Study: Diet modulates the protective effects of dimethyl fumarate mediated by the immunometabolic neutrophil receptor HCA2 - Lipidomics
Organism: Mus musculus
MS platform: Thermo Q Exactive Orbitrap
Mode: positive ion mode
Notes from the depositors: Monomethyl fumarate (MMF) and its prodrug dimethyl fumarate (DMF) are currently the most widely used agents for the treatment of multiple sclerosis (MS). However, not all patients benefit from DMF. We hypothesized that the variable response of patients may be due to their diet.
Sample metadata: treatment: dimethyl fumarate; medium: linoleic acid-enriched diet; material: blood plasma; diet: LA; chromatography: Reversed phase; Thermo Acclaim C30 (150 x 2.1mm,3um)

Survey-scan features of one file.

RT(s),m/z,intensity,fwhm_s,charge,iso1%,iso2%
351,877.325,3.9e5,26,2,92,-
351,778.016,3.7e5,39,-,-,-
351,577.444,3.4e5,13,-,-,-
351,902.834,3.3e5,50,-,-,-
351,1155.419,3.3e5,29,-,-,-
351,1081.708,3.3e5,24,-,-,-
351,899.338,2.8e5,48,-,-,-
351,846.562,2.6e5,19,-,-,-
351,856.069,2.4e5,49,-,-,-
351,826.543,2.4e5,28,-,-,-
351,911.098,2.2e5,26,-,-,-
353,606.449,9.6e6,12,1,38,7
353,1344.764,2.5e6,8,1,83,27
353,1366.746,1.3e6,8,1,70,-
353,1361.790,8.5e5,8,1,62,-
353,802.595,7.6e5,19,1,33,-
353,833.300,6.3e5,44,1,63,-
353,763.496,5.0e5,11,-,-,-
353,822.042,4.2e5,54,2,67,-
353,794.532,3.9e5,16,-,-,-
353,866.570,3.7e5,54,-,-,-
353,1124.725,2.7e5,53,1,103,-
353,927.944,2.4e5,31,3,166,-
353,1139.065,2.4e5,21,-,-,-
353,745.248,2.2e5,44,-,-,-
353,870.317,2.2e5,48,2,122,-
356,602.415,3.4e6,13,1,31,6
356,698.473,1.8e6,13,-,-,-
356,665.496,7.6e5,19,-,-,-
356,800.531,5.8e5,35,2,57,-
356,845.061,3.6e5,17,-,-,-
356,543.342,3.4e5,11,-,-,-
356,1090.380,3.1e5,25,-,-,-
359,580.433,1.3e7,15,1,34,7
359,676.491,6.7e6,16,1,41,9
359,833.551,5.8e5,21,1,39,-
359,811.287,5.2e5,50,2,70,-
359,1046.018,3.9e5,51,3,150,-
359,632.465,3.4e5,16,-,-,-
359,1155.083,3.0e5,29,-,-,-
359,845.313,2.5e5,29,-,-,-
359,1081.372,2.3e5,25,-,-,-
361,726.507,4.7e6,13,1,43,11
361,748.489,7.4e5,14,1,53,-
361,800.280,5.4e5,45,2,74,-
361,789.274,5.2e5,40,2,56,-
361,811.035,4.2e5,54,2,133,-
361,833.803,4.1e5,49,2,96,-
361,822.796,3.9e5,46,1,49,-
361,800.029,3.5e5,57,-,-,-
361,1060.695,2.8e5,33,3,147,-
361,1062.035,2.6e5,22,1,37,-
361,1076.039,2.4e5,28,-,-,-
364,666.495,5.4e5,16,1,38,-
364,778.267,4.6e5,40,2,56,-
364,789.525,4.4e5,40,1,45,-
364,1215.722,3.9e5,10,-,-,-
364,1370.781,2.6e5,12,-,-,-
364,767.010,2.4e5,28,-,-,-
365,1031.344,4.4e5,40,-,-,-
365,778.518,3.7e5,48,-,-,-
365,604.461,3.1e5,11,-,-,-
365,767.763,2.2e5,36,-,-,-
365,582.366,2.2e5,12,-,-,-
369,562.450,4.8e5,8,1,35,-
369,689.472,2.6e5,8,1,51,-
369,475.297,2.5e5,8,-,-,-
369,606.414,2.3e5,8,-,-,-
369,790.029,2.3e5,20,-,-,-
370,780.555,8.8e5,12,1,54,-
370,1031.679,6.7e5,36,3,95,-
370,1016.668,5.7e5,57,3,147,-
370,1047.361,3.0e5,39,3,102,-
370,389.973,2.8e5,60,-,-,-
370,592.461,2.5e5,10,-,-,-
370,779.022,2.5e5,25,2,62,-
370,1061.699,2.5e5,30,-,-,-
370,1008.333,2.3e5,29,-,-,-
372,649.529,2.0e6,11,1,40,8
372,987.653,1.1e6,36,1,42,-
372,987.988,9.0e5,35,-,-,-
372,972.643,7.6e5,50,3,144,-
372,1001.993,6.4e5,54,3,155,-
372,988.322,6.1e5,33,-,-,-
372,767.261,3.8e5,43,1,43,-
372,756.254,3.0e5,35,1,35,-
374,724.489,1.7e6,16,1,42,-
374,671.511,5.9e5,12,1,41,-
374,792.477,4.2e5,14,1,46,-
376,495.441,2.6e5,11,1,36,-
376,756.506,2.5e5,50,-,-,-
376,1007.996,2.2e5,30,-,-,-
378,661.529,5.2e6,11,1,40,9
378,683.511,1.5e6,11,1,39,9
378,693.555,9.5e5,11,1,38,9
378,957.968,6.9e5,49,3,146,-
378,987.318,6.9e5,56,-,-,-
378,776.579,6.0e5,12,-,-,-
378,1004.007,3.8e5,19,-,-,-
378,715.537,2.4e5,12,1,45,-
378,949.633,2.2e5,37,1,56,-
379,774.565,1.4e6,22,1,45,-
379,606.477,6.2e5,11,1,38,-
379,988.996,4.7e5,27,1,24,-
379,989.332,3.8e5,21,-,-,-
379,699.545,3.8e5,16,1,46,-
379,806.572,2.6e5,16,1,55,-
379,588.466,2.5e5,9,-,-,-
379,993.657,2.3e5,35,-,-,-
379,989.667,2.2e5,21,-,-,-
381,943.292,6.2e5,54,3,165,-
381,769.577,2.6e5,9,1,55,-
383,929.287,7.1e5,39,-,-,-
383,428.389,4.9e5,10,1,28,-
383,852.555,4.0e5,16,1,59,-
383,446.399,3.4e5,9,-,-,-
383,521.457,2.8e5,16,-,-,-
383,796.515,2.5e5,10,1,46,57
384,706.547,7.7e5,11,1,41,11
384,526.483,5.6e5,11,1,35,-
384,1536.865,3.8e5,11,1,82,40
384,1558.847,3.4e5,10,1,70,37
384,544.494,3.2e5,10,1,40,-
386,686.183,6.0e5,11,1,62,43
386,664.492,5.9e5,15,-,-,-
386,1380.763,2.7e5,8,1,76,-
386,1138.758,2.7e5,10,1,69,34
386,1553.891,2.4e5,11,1,70,-
388,691.539,3.2e6,11,1,42,-
388,713.521,8.0e5,11,1,40,-
388,579.460,6.2e5,23,1,36,-
388,928.617,5.3e5,58,3,147,-
388,913.942,4.8e5,46,3,150,-
388,1358.782,4.7e5,11,1,81,36
388,929.622,4.3e5,41,3,87,-
388,944.634,4.1e5,30,3,104,-
388,899.266,3.7e5,52,3,146,-
388,601.442,3.5e5,18,1,38,-
388,959.981,3.4e5,24,-,-,-
388,618.477,2.7e5,20,1,40,-
391,752.524,2.0e6,17,1,48,-
391,571.473,6.4e5,11,1,32,-
391,687.544,3.9e5,22,1,46,-
391,626.216,3.5e5,9,1,61,41
391,853.485,2.8e5,9,-,-,-
391,774.508,2.8e5,15,1,51,-
391,848.529,2.5e5,11,1,53,-
391,915.283,2.5e5,31,3,108,-
392,620.430,1.1e6,10,1,38,-
392,598.448,7.7e5,11,1,35,-
392,856.514,5.9e5,11,1,52,15
392,558.456,4.4e5,11,1,40,-
392,847.691,2.8e5,11,1,55,-
392,756.405,2.8e5,10,-,-,-
392,620.465,2.7e5,14,1,40,-
392,688.418,2.6e5,10,-,-,-
394,576.466,2.4e6,11,1,37,7
394,722.534,1.1e6,34,-,-,-
394,884.591,4.3e5,37,1,55,20
394,690.508,3.5e5,18,1,48,-
394,930.631,2.3e5,21,-,-,-
396,843.659,3.8e5,11,1,42,25
396,1076.812,2.2e5,7,-,-,-
398,935.753,1.1e7,11,1,59,20
398,439.378,2.4e6,11,1,30,5
398,592.470,1.3e6,14,1,37,7
398,495.345,1.1e6,12,1,26,12
398,547.358,6.6e5,11,1,31,-
398,447.345,3.2e5,25,-,-,-
398,257.211,3.1e5,9,-,-,-
398,636.497,2.5e5,16,1,44,-
398,615.346,2.2e5,9,-,-,-
398,879.500,2.2e5,12,1,51,25
399,594.450,3.0e6,12,1,36,7
399,828.555,1.8e6,14,1,50,-
399,712.534,9.9e5,8,1,39,8
399,756.521,4.4e5,10,1,46,-
399,547.472,4.2e5,10,1,40,-
399,597.488,3.5e5,10,1,46,-
399,474.416,3.4e5,10,-,-,-
399,734.539,2.9e5,8,1,43,-
399,567.438,2.6e5,14,1,37,-
399,869.915,2.4e5,39,3,144,-
399,510.488,2.4e5,8,-,-,-
399,562.483,2.3e5,12,1,41,-
401,717.555,3.4e6,10,1,43,11
401,739.537,6.9e5,12,-,-,-
401,802.539,6.7e5,27,-,-,-
401,616.432,4.8e5,14,1,36,-
401,884.925,4.5e5,38,1,37,-
401,914.946,3.6e5,37,-,-,-
401,690.552,3.5e5,8,-,-,-
401,818.591,3.1e5,12,1,54,-
403,620.492,9.3e5,9,1,36,-
403,885.260,3.0e5,40,1,60,-
403,602.482,2.8e5,10,1,47,-
403,642.475,2.7e5,10,1,34,-
404,566.455,1.4e6,20,1,34,5
406,1261.765,8.5e5,12,1,70,31
406,1283.747,4.8e5,10,1,59,28
